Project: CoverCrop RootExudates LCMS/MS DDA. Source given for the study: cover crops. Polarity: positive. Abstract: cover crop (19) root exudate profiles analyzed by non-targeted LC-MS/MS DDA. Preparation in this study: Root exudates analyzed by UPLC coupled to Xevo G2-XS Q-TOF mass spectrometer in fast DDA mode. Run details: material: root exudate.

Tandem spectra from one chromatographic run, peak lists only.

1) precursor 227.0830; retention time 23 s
   Product m/z              I
-----------------------------
       126.068            100
       109.064             14
        81.055             12
        74.023             10
       222.016              9
       127.068              9
       108.053              9
        84.047              7
        98.047              7
       116.020              7
       102.053              5
        70.033              5
       112.055              5
       155.033              5
       134.051              4
        71.029              4
        83.076              4
       113.971              4
        93.044              4
       136.027              4
       122.073              4
       199.107              4
       165.089              4
       108.005              4
       129.996              4
        98.967              4
        86.017              3
        96.996              3

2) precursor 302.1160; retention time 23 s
   Product m/z              I
-----------------------------
       126.055            100
       160.072            100
       177.096             55
       118.050             51
       177.105             34
        80.051             28
       118.057             26
        76.053             22
       127.020             15
       171.018             10
       120.069              9
       171.007              9
        80.046              9
       131.093              8
       114.068              7
       102.056              6
        76.048              6
       161.074              5
       201.098              5
       159.091              5
       159.083              5
       120.063              5
       196.975              5
       152.008              4
        72.043              3
        74.023              3
       202.097              3
       110.064              3

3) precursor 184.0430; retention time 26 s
   Product m/z              I
-----------------------------
       125.001            100
        98.984             70
        86.097             30
        71.074             14
       166.064              8
       104.106              6
        80.971              4
        80.980              4
       111.095              3
       104.113              2
        84.083              2
        87.094              2
       126.002              2
       157.058              2

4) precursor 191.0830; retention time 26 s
   Product m/z              I
-----------------------------
        68.049            100
        86.062             80
        70.064             10
       102.067             10
        96.044              9
        85.043              6
       138.060              6
        58.062              6
        84.054              5
       128.083              5
        97.027              4
        72.048              4
       132.066              4
       112.088              3
        58.067              3
       114.057              3
        69.056              3
        74.031              3
       111.051              3
       146.090              3
        78.033              3
       132.074              3
        78.026              3
        95.058              3

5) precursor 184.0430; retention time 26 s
   Product m/z              I
-----------------------------
       125.000            100
        98.985             70
        98.990             30
        86.097             23
       125.008             23
        71.073             18
        80.973              9
       145.077              5
       166.058              5
       104.108              5
       126.005              4
       104.103              3
       167.073              3
       137.041              3
       111.089              2
       122.070              2

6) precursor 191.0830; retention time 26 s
   Product m/z              I
-----------------------------
        68.050            100
        86.060             50
       102.068             12
       111.055             10
       132.070              9
        84.056              9
       146.099              7
        70.071              5
       103.068              5
       111.060              5
       173.108              4
       131.078              4
        94.052              4
       110.061              4
        58.069              3
        97.031              3
        85.040              3
        86.037              3
        58.065              3
        84.053              3
       101.068              3
       132.079              3
       146.089              3
        69.036              3
        91.000              3

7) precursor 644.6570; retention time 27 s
   Product m/z              I
-----------------------------
       240.867            100
       139.916             36
       341.818             20

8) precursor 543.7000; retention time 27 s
   Product m/z              I
-----------------------------
       139.915            100
       240.866             42
       240.878             11
       242.870              3
       231.982              2
       341.818              2

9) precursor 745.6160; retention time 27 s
   Product m/z              I
-----------------------------
       240.866            100
       341.820             72
       442.763             19
       442.776             17
       139.921             14
       437.085              9
       343.812              8
       543.725              6
       376.803              5
       139.911              5
       354.809              5
       563.876              5
       309.934              5
       457.731              5
       707.848              5
       401.845              4
       447.963              4
       584.999              4
       373.946              4
       544.084              4
       407.909              3
       438.016              3
       443.961              3
       507.221              3
       508.226              3
       310.034              3
       582.937              3
       596.966              3

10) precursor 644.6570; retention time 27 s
   Product m/z              I
-----------------------------
       240.867            100
       139.914             36
       341.819             23
       139.922             11
       341.837              4
       450.100              3
       212.852              2
       375.012              2
       210.962              2
       483.102              2
       413.073              2

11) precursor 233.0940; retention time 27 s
   Product m/z              I
-----------------------------
       114.068            100
       132.078             69
       130.052             16
        72.048             13
        96.056              9
        84.047              7
       173.098              7
        86.034              6
        86.064              6
       173.092              5
        76.056              5
        97.067              5
       115.070              5
       216.128              4
        90.056              4
        87.042              4
       102.059              3
       119.054              3
        97.027              3
       118.048              3
        73.049              3
        75.030              3
       126.057              2
        70.041              2
        86.071              2
       190.133              2
        76.050              2
       104.051              2

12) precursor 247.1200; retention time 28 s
   Product m/z              I
-----------------------------
       116.072            100
       158.093             80
        70.066             75
       112.089             43
       114.068             22
       175.120             20
       130.097             16
       128.089             16
       146.094             14
        70.073             14
       112.081             12
       187.117             12
       146.100             12
       141.071             12
       124.042             10
       157.110              9
       132.087              9
       128.081              9
        72.085              8
        60.055              7
       120.075              7
       118.050              7
        76.057              7
       114.052              6
       160.079              6
       159.096              6
       114.060              6
       148.067              5
